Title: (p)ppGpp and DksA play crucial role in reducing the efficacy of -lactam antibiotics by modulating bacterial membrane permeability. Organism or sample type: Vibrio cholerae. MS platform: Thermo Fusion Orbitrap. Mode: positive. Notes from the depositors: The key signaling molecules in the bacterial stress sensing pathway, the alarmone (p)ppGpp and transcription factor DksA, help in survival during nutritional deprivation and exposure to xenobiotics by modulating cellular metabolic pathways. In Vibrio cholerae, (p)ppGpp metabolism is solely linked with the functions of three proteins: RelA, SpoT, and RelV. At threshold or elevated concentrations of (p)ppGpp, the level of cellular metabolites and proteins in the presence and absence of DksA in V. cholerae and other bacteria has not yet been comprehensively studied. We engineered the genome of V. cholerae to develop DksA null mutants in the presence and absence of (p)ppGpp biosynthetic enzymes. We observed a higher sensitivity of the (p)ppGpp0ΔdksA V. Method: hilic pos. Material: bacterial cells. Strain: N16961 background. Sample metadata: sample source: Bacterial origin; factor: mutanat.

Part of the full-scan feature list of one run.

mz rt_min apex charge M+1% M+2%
101.0962 6.50 5.9e3 - - -
355.0115 6.50 5.7e3 - - -
320.1453 6.53 8.1e4 - - -
430.7876 6.53 5.7e4 - - -
264.0900 6.53 5.6e4 - - -
544.7387 6.53 4.8e4 - - -
176.8941 6.53 4.5e4 - - -
528.7646 6.53 4.4e4 - - -
312.8269 6.53 3.3e4 - - -
358.1012 6.53 2.4e4 - - -
392.8317 6.53 2.2e4 - - -
664.6979 6.53 2.0e4 - - -
256.8989 6.53 1.8e4 - - -
414.8137 6.53 1.8e4 - - -
254.1612 6.53 1.7e4 - - -
296.8529 6.53 1.7e4 - - -
432.7856 6.53 1.4e4 - - -
680.6723 6.53 1.2e4 - - -
530.7625 6.53 1.1e4 - - -
642.7163 6.53 1.0e4 - - -
762.6750 6.53 9.5e3 - - -
227.2231 6.53 8.7e3 - - -
648.7237 6.53 8.5e3 - - -
626.7419 6.53 7.7e3 - - -
116.0166 6.53 7.1e3 - - -
232.9588 6.53 7.0e3 - - -
382.8500 6.53 6.7e3 - - -
86.0966 6.53 6.3e3 - - -
446.7615 6.56 4.9e4 - - -
278.8809 6.56 2.8e4 - - -
164.1282 6.56 2.4e4 - - -
566.7207 6.56 2.4e4 - - -
582.6946 6.56 1.9e4 - - -
290.1711 6.56 1.8e4 - - -
142.9481 6.56 1.5e4 - - -
107.0704 6.56 1.3e4 - - -
546.7364 6.56 1.2e4 - - -
702.6535 6.56 1.2e4 - - -
246.1813 6.56 1.1e4 - - -
320.2878 6.56 9.2e3 - - -
568.7185 6.56 8.4e3 - - -
274.2741 6.56 8.0e3 - - -
160.9202 6.56 7.6e3 - - -
292.8182 6.56 7.5e3 - - -
470.7418 6.56 7.3e3 - - -
115.0755 6.56 7.2e3 - - -
200.1838 6.56 6.0e3 - - -
426.8972 6.56 5.6e3 - - -
235.1904 6.56 5.6e3 - - -
604.6767 6.56 5.4e3 - - -
388.3423 6.56 5.3e3 - - -
293.2879 6.59 3.7e4 - - -
368.7874 6.59 2.4e4 - - -
277.2652 6.59 1.7e4 - - -
448.7597 6.59 1.6e4 - - -
297.2398 6.59 1.4e4 - - -
424.7149 6.59 1.2e4 - - -
550.7467 6.59 1.2e4 - - -
584.6926 6.59 1.0e4 - - -
178.0355 6.59 9.7e3 - - -
542.6762 6.59 8.3e3 - - -
130.0863 6.59 7.7e3 - - -
290.2690 6.59 7.6e3 - - -
442.8711 6.59 7.2e3 - - -
520.6944 6.59 7.1e3 - - -
216.2265 6.59 7.0e3 - - -
400.9413 6.59 6.9e3 - - -
232.9015 6.59 6.5e3 - - -
327.0083 6.59 6.3e3 - - -
684.2029 6.59 6.1e3 - - -
275.8476 6.59 5.8e3 - - -
452.3219 6.59 5.7e3 - - -
384.7613 6.62 2.0e4 - - -
304.1616 6.62 1.9e4 - - -
416.9153 6.62 1.8e4 - - -
108.0557 6.62 1.6e4 - - -
484.7174 6.62 1.5e4 - - -
386.7588 6.62 1.4e4 - - -
230.0424 6.62 9.6e3 - - -
352.8135 6.62 9.5e3 - - -
174.1601 6.62 8.0e3 - - -
370.7667 6.62 7.2e3 - - -
334.3034 6.62 7.1e3 - - -
98.9755 6.62 6.7e3 - - -
486.7157 6.62 6.5e3 - - -
526.7021 6.62 6.4e3 - - -
544.6738 6.62 6.1e3 - - -
176.0931 6.62 6.0e3 - - -
504.7202 6.62 5.8e3 - - -
468.7435 6.65 2.3e4 - - -
406.7433 6.65 2.2e4 - - -
225.1962 6.65 9.7e3 - - -
452.7695 6.65 9.1e3 - - -
242.0424 6.65 8.9e3 - - -
263.2492 6.65 8.6e3 - - -
298.0089 6.65 8.2e3 - - -
129.1387 6.65 7.4e3 - - -
334.8088 6.65 7.2e3 - - -
454.8713 6.65 6.6e3 - - -
224.0319 6.65 5.7e3 - - -
168.1496 6.68 5.1e4 - - -
161.1285 6.68 2.7e4 - - -
679.0651 6.68 2.7e4 - - -
325.1130 6.68 2.3e4 - - -
305.2687 6.68 1.8e4 - - -
505.1762 6.68 1.8e4 - - -
132.1150 6.68 1.4e4 - - -
408.7409 6.68 1.4e4 - - -
663.0914 6.68 1.4e4 - - -
316.8368 6.68 1.2e4 - - -
276.1554 6.68 1.2e4 - - -
151.0965 6.68 9.2e3 - - -
144.1020 6.68 9.0e3 - - -
558.6500 6.68 6.4e3 - - -
284.2948 6.68 5.6e3 - - -
126.0551 6.68 5.3e3 - - -
527.1584 6.70 3.0e4 - - -
487.1658 6.70 2.7e4 - - -
418.2298 6.70 2.7e4 - - -
139.1118 6.70 2.7e4 - - -
371.3157 6.70 1.7e4 - - -
617.0651 6.70 1.4e4 - - -
360.9783 6.70 1.2e4 - - -
480.6759 6.70 1.0e4 - - -
498.6473 6.70 9.2e3 - - -
241.0311 6.70 8.4e3 - - -
375.2239 6.70 6.4e3 - - -
257.2476 6.70 5.7e3 - - -
446.6968 6.70 5.4e3 - - -
100.0758 6.73 5.6e4 - - -
668.1244 6.73 2.0e4 - - -
71.0857 6.73 1.1e4 - - -
276.2534 6.73 9.9e3 - - -
195.1229 6.73 8.8e3 - - -
306.3003 6.73 8.4e3 - - -
84.0809 6.73 8.0e3 - - -
122.0713 6.73 6.7e3 - - -
99.0918 6.73 6.5e3 - - -
99.1169 6.73 5.9e3 - - -
125.1074 6.73 5.2e3 - - -
117.0911 6.76 6.7e4 1 9 -
347.1926 6.76 6.1e4 - - -
422.7173 6.76 2.0e4 - - -
282.2217 6.76 1.2e4 - - -
264.2533 6.76 9.3e3 - - -
215.1254 6.76 8.6e3 - - -
367.2381 6.76 7.9e3 - - -
116.0530 6.76 7.6e3 - - -
218.8599 6.76 6.6e3 - - -
404.6991 6.76 6.5e3 - - -
502.6580 6.76 5.5e3 - - -
215.2230 6.79 5.0e4 - - -
149.0234 6.79 2.5e4 - - -
273.2425 6.79 2.4e4 - - -
360.7170 6.79 1.7e4 - - -
146.1652 6.79 1.3e4 - - -
141.1638 6.79 1.3e4 - - -
391.2844 6.79 1.2e4 - - -
370.7849 6.79 1.2e4 - - -
420.6729 6.79 1.1e4 - - -
280.0967 6.79 9.5e3 - - -
283.2245 6.79 8.4e3 - - -
246.7841 6.79 7.7e3 - - -
289.2375 6.79 6.5e3 - - -
464.7021 6.79 6.4e3 - - -
199.0390 6.79 5.5e3 - - -
103.0755 6.82 5.5e4 - - -
279.1591 6.82 5.3e4 1 21 -
464.1431 6.82 2.4e4 1 29 -
362.7145 6.82 1.6e4 - - -
198.8760 6.82 1.5e4 - - -
127.1231 6.82 1.5e4 - - -
254.8365 6.82 1.4e4 - - -
308.7844 6.82 1.2e4 - - -
328.7691 6.82 1.0e4 - - -
482.6733 6.82 8.7e3 - - -
252.1806 6.82 7.6e3 - - -
402.7019 6.82 6.8e3 - - -
213.2074 6.82 6.7e3 - - -
368.7224 6.82 6.7e3 - - -
496.6500 6.82 6.6e3 - - -
392.7669 6.82 6.5e3 - - -
148.6567 6.82 6.5e3 - - -
376.2596 6.82 5.7e3 - - -
520.6294 6.82 5.7e3 - - -
338.6879 6.82 5.5e3 - - -
348.7380 6.82 5.4e3 - - -
518.6318 6.82 5.2e3 - - -
237.0904 6.85 7.8e4 1 10 -
233.1496 6.85 4.5e4 - - -
85.1013 6.85 2.0e4 - - -
344.7431 6.85 2.0e4 - - -
275.0462 6.85 1.8e4 - - -
536.1655 6.85 1.7e4 - - -
346.7404 6.85 1.6e4 - - -
288.7819 6.85 1.6e4 - - -
272.8080 6.85 1.3e4 - - -
199.1693 6.85 1.2e4 - - -
390.7694 6.85 1.2e4 - - -
253.0853 6.85 9.9e3 - - -
313.0022 6.85 9.8e3 - - -
139.1482 6.85 9.7e3 - - -
158.0965 6.85 8.5e3 - - -
199.2057 6.85 8.4e3 - - -
215.1754 6.85 8.4e3 - - -
293.1748 6.85 7.9e3 - - -
205.0860 6.85 7.4e3 - - -
170.0965 6.85 6.5e3 - - -
348.7590 6.85 6.5e3 - - -
112.0758 6.85 6.3e3 - - -
75.0554 6.85 6.2e3 - - -
98.0714 6.85 6.1e3 - - -
366.7249 6.85 5.9e3 - - -
256.2635 6.85 5.9e3 - - -
300.7534 6.85 5.5e3 - - -
270.8105 6.88 2.8e4 - - -
180.9040 6.88 2.1e4 - - -
217.1547 6.88 1.6e4 - - -
306.7872 6.88 1.5e4 - - -
287.2217 6.88 1.3e4 - - -
104.9924 6.88 1.1e4 - - -
175.1329 6.88 1.1e4 - - -
292.7926 6.88 9.5e3 - - -
137.1326 6.88 9.3e3 - - -
330.7663 6.88 8.9e3 - - -
99.0806 6.88 7.4e3 - - -
320.7167 6.88 6.5e3 - - -
89.0598 6.88 6.4e3 - - -
153.1274 6.88 6.3e3 - - -
142.0863 6.88 6.2e3 - - -
221.1383 6.88 5.9e3 - - -
286.2377 6.88 5.8e3 - - -
364.7118 6.88 5.2e3 - - -
705.1850 6.91 7.0e4 - - -
72.0809 6.91 6.4e4 - - -
191.1026 6.91 5.9e4 - - -
163.1329 6.91 5.2e4 - - -
419.3157 6.91 4.9e4 - - -
89.1075 6.91 3.7e4 - - -
667.2293 6.91 3.1e4 - - -
128.0707 6.91 2.4e4 - - -
129.1023 6.91 2.4e4 - - -
289.2738 6.91 2.2e4 - - -
304.2483 6.91 2.1e4 - - -
144.9275 6.91 1.7e4 - - -
308.7664 6.91 1.7e4 - - -
234.8339 6.91 1.6e4 - - -
445.1202 6.91 1.5e4 - - -
247.2268 6.91 1.4e4 - - -
262.7581 6.91 1.2e4 - - -
310.7639 6.91 1.1e4 - - -
96.9219 6.91 1.1e4 - - -
384.6964 6.91 1.1e4 - - -
324.7585 6.91 1.0e4 - - -
260.7609 6.91 8.9e3 - - -
418.6756 6.91 8.3e3 - - -
302.7506 6.91 8.1e3 - - -
323.2987 6.91 8.1e3 - - -
226.8208 6.91 7.9e3 - - -
444.6993 6.91 7.8e3 - - -
244.7869 6.91 5.9e3 - - -
294.7900 6.91 5.4e3 - - -
286.7844 6.94 3.8e4 - - -
210.1700 6.94 2.4e4 - - -
400.6703 6.94 1.7e4 - - -
242.7948 6.94 1.6e4 - - -
290.8004 6.94 1.6e4 - - -
398.6730 6.94 1.3e4 - - -
364.7329 6.94 1.2e4 - - -
186.8283 6.94 1.0e4 - - -
316.7272 6.94 9.4e3 - - -
296.3061 6.94 7.3e3 - - -
334.7903 6.94 6.8e3 - - -
572.6768 6.94 6.7e3 - - -
111.1169 6.94 6.0e3 - - -
460.6732 6.94 5.3e3 - - -
324.7404 6.97 3.6e4 - - -
326.7379 6.97 2.5e4 - - -
426.6944 6.97 1.6e4 - - -
372.7461 6.97 1.5e4 - - -
244.7920 6.97 1.5e4 - - -
196.9524 6.97 1.4e4 - - -
560.6295 6.97 7.3e3 - - -
328.7356 6.97 7.2e3 - - -
276.8316 7.00 7.9e4 - - -
250.8078 7.00 7.7e4 - - -
306.7743 7.00 7.1e4 - - -
476.7442 7.00 6.5e4 - - -
316.7857 7.00 6.3e4 - - -
231.0993 7.00 6.3e4 - - -
414.7438 7.00 5.0e4 - - -
388.7199 7.00 4.6e4 - - -
350.7641 7.00 4.3e4 - - -
638.7008 7.00 4.3e4 - - -
450.7204 7.00 3.7e4 - - -
612.6769 7.00 3.4e4 - - -
378.7859 7.00 3.4e4 - - -
214.8499 7.00 3.3e4 - - -
550.6767 7.00 3.3e4 - - -
308.7719 7.00 3.1e4 - - -
168.8622 7.00 2.9e4 - - -
614.6751 7.00 2.8e4 - - -
370.7539 7.00 2.7e4 - - -
252.8056 7.00 2.7e4 - - -
278.8297 7.00 2.6e4 - - -
650.6327 7.00 2.6e4 - - -
352.7619 7.00 2.5e4 - - -
478.7422 7.00 2.5e4 - - -
416.7419 7.00 2.5e4 - - -
452.7181 7.00 2.4e4 - - -
289.1412 7.00 2.4e4 - - -
390.7178 7.00 2.4e4 - - -
169.0374 7.00 1.8e4 - - -
453.1675 7.00 1.5e4 - - -
474.7650 7.03 6.0e4 - - -
350.7827 7.03 4.6e4 - - -
234.8400 7.03 4.6e4 - - -
138.9195 7.03 4.4e4 - - -
294.9294 7.03 3.2e4 - - -
674.6775 7.03 2.5e4 - - -
636.7224 7.03 2.5e4 - - -
338.8318 7.03 2.3e4 - - -
448.7413 7.03 2.2e4 - - -
404.7511 7.03 2.1e4 - - -
512.7209 7.03 1.8e4 - - -
648.6535 7.03 1.8e4 - - -
810.6097 7.03 1.6e4 - - -
357.2403 7.03 1.4e4 - - -
348.7849 7.06 8.2e4 - - -
140.9364 7.06 7.8e4 - - -
266.8392 7.06 7.7e4 - - -
180.8715 7.06 7.7e4 - - -
614.8082 7.06 7.4e4 - - -
276.8505 7.06 7.3e4 - - -
124.9227 7.06 7.1e4 - - -
271.1306 7.06 7.0e4 - - -
446.7618 7.06 5.8e4 - - -
406.8268 7.06 5.7e4 - - -
336.8715 7.06 5.2e4 - - -
376.8067 7.06 5.1e4 - - -
114.8939 7.06 4.9e4 - - -
654.7434 7.06 4.7e4 - - -
616.7874 7.06 3.8e4 - - -
268.8367 7.06 3.7e4 - - -
194.9047 7.06 3.6e4 - - -
414.7626 7.06 3.6e4 - - -
360.8120 7.06 3.5e4 - - -
510.7416 7.06 3.4e4 - - -
458.7894 7.06 2.8e4 - - -
79.9898 7.06 2.7e4 - - -
116.8909 7.06 2.1e4 - - -
610.6968 7.06 2.0e4 - - -
450.7387 7.06 1.9e4 - - -
536.7658 7.06 1.7e4 - - -
392.9064 7.06 1.3e4 - - -
201.0887 7.06 1.2e4 - - -
610.8514 7.09 6.7e4 - - -
483.0759 7.09 2.7e4 - - -
329.1725 7.09 1.7e4 - - -
317.1150 7.09 1.3e4 - - -
586.8911 7.17 8.1e4 - - -
142.9481 7.17 6.9e4 - - -
668.8940 7.17 6.8e4 - - -
599.9382 7.17 6.4e4 - - -
202.9435 7.17 6.1e4 - - -
656.9134 7.17 5.5e4 - - -
574.9104 7.17 4.9e4 - - -
624.9304 7.17 4.2e4 - - -
630.9177 7.17 3.4e4 - - -
514.9247 7.20 8.0e4 - - -
760.9331 7.20 8.0e4 - - -
625.9449 7.20 7.7e4 - - -
646.9124 7.20 7.3e4 - - -
697.9152 7.20 7.2e4 - - -
666.9456 7.20 7.0e4 - - -
810.9183 7.20 6.9e4 - - -
832.9003 7.20 6.7e4 - - -
615.9118 7.20 6.5e4 - - -
187.6768 7.20 6.3e4 - - -
543.9415 7.20 6.0e4 - - -
246.9331 7.20 6.0e4 - - -
750.8972 7.20 5.9e4 - - -
186.3178 7.20 5.9e4 - - -
809.4412 7.20 5.8e4 2 141 -
567.9487 7.20 5.7e4 - - -
432.9215 7.20 5.7e4 - - -
686.4362 7.20 5.3e4 - - -
902.9229 7.20 5.2e4 - - -
492.9426 7.20 5.1e4 - - -
712.9206 7.20 4.8e4 - - -
284.2276 7.20 4.1e4 - - -
520.9194 7.20 4.0e4 - - -
105.2789 7.20 4.0e4 - - -
328.9361 7.20 4.0e4 - - -
104.7072 7.20 3.8e4 - - -
82.9450 7.20 3.6e4 - - -
743.9353 7.20 3.6e4 - - -
661.9317 7.20 3.1e4 - - -
270.9122 7.20 2.8e4 - - -
748.9491 7.23 7.1e4 - - -
